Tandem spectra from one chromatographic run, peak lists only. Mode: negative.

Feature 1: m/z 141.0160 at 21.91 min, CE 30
53.0544 Th / 131
59.0128 Th / 999
115.1289 Th / 145
124.0058 Th / 136
141.0196 Th / 392

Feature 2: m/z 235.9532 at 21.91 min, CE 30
61.9873 Th / 999

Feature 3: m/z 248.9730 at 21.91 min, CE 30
112.9845 Th / 26
154.9728 Th / 33
248.9730 Th / 999

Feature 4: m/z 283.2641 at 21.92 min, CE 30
282.9557 Th / 6
283.2641 Th / 999

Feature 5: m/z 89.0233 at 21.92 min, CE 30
71.0128 Th / 25
87.0078 Th / 17
89.0233 Th / 999

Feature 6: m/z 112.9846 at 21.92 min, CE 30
68.9946 Th / 999
112.9846 Th / 70

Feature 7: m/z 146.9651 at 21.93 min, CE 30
53.9850 Th / 78
61.9872 Th / 999
69.1699 Th / 60
73.5697 Th / 62
136.3692 Th / 71

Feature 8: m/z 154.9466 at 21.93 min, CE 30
59.0127 Th / 999
154.9465 Th / 131

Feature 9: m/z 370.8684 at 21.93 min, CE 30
274.8800 Th / 11
292.8913 Th / 9
352.8576 Th / 132
370.8684 Th / 999

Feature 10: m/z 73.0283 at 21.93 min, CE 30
72.9879 Th / 11
72.9920 Th / 9
73.0284 Th / 999
73.0680 Th / 5

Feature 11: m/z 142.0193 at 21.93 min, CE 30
58.9866 Th / 185
59.0127 Th / 567
60.0160 Th / 548
109.8940 Th / 213
142.0230 Th / 999

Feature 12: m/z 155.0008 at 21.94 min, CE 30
59.0127 Th / 999

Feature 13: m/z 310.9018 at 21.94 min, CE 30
274.8807 Th / 999
292.8913 Th / 556

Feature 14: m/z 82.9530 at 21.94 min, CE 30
66.9581 Th / 39
82.9531 Th / 999

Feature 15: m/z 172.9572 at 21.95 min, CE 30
154.9465 Th / 999
172.9572 Th / 142

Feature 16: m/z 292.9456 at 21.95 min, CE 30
232.9245 Th / 150
274.8809 Th / 999

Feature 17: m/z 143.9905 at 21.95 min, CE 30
55.9542 Th / 244
61.9872 Th / 999
69.0702 Th / 262
107.1327 Th / 266
125.0700 Th / 306

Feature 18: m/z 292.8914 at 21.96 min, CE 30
232.9243 Th / 156
274.8807 Th / 999
292.8913 Th / 252

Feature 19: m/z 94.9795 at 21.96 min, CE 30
76.9689 Th / 999
94.9796 Th / 344

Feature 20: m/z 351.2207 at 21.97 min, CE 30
116.9275 Th / 225
255.2327 Th / 999
269.2118 Th / 85
269.2487 Th / 41
274.8806 Th / 191
292.8915 Th / 176
314.8730 Th / 91
332.8455 Th / 102

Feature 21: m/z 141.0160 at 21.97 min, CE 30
59.0126 Th / 999
85.1031 Th / 100
87.8756 Th / 109
141.0198 Th / 550

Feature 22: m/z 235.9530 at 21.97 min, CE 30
61.9872 Th / 999

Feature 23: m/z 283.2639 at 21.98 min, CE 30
282.9561 Th / 11
283.2640 Th / 999

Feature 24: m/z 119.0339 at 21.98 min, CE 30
97.9580 Th / 834
113.0462 Th / 999

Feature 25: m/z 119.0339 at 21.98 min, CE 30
52.9395 Th / 799
60.9434 Th / 747
77.9726 Th / 716
79.9562 Th / 999

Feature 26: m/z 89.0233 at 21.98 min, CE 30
71.0127 Th / 17
87.0078 Th / 20
89.0234 Th / 999

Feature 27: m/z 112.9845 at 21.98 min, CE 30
68.9947 Th / 999
112.9845 Th / 61

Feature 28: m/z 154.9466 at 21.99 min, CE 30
59.0127 Th / 999
154.9465 Th / 123

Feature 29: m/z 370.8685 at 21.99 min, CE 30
274.8810 Th / 13
292.8912 Th / 12
352.8577 Th / 145
370.8684 Th / 999

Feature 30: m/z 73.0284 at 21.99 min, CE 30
72.9877 Th / 14
73.0285 Th / 999
73.0680 Th / 10
73.0700 Th / 5

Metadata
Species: Mus musculus
MS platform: Thermo Q Exactive HF-X Orbitrap
Genotype: hepatic Pptc7 knockout
Method: HILIC negative mode
Material: Liver
Extract: acetonitrile/methanol/water 4/4/2
Treatment: fasting 18 h
Data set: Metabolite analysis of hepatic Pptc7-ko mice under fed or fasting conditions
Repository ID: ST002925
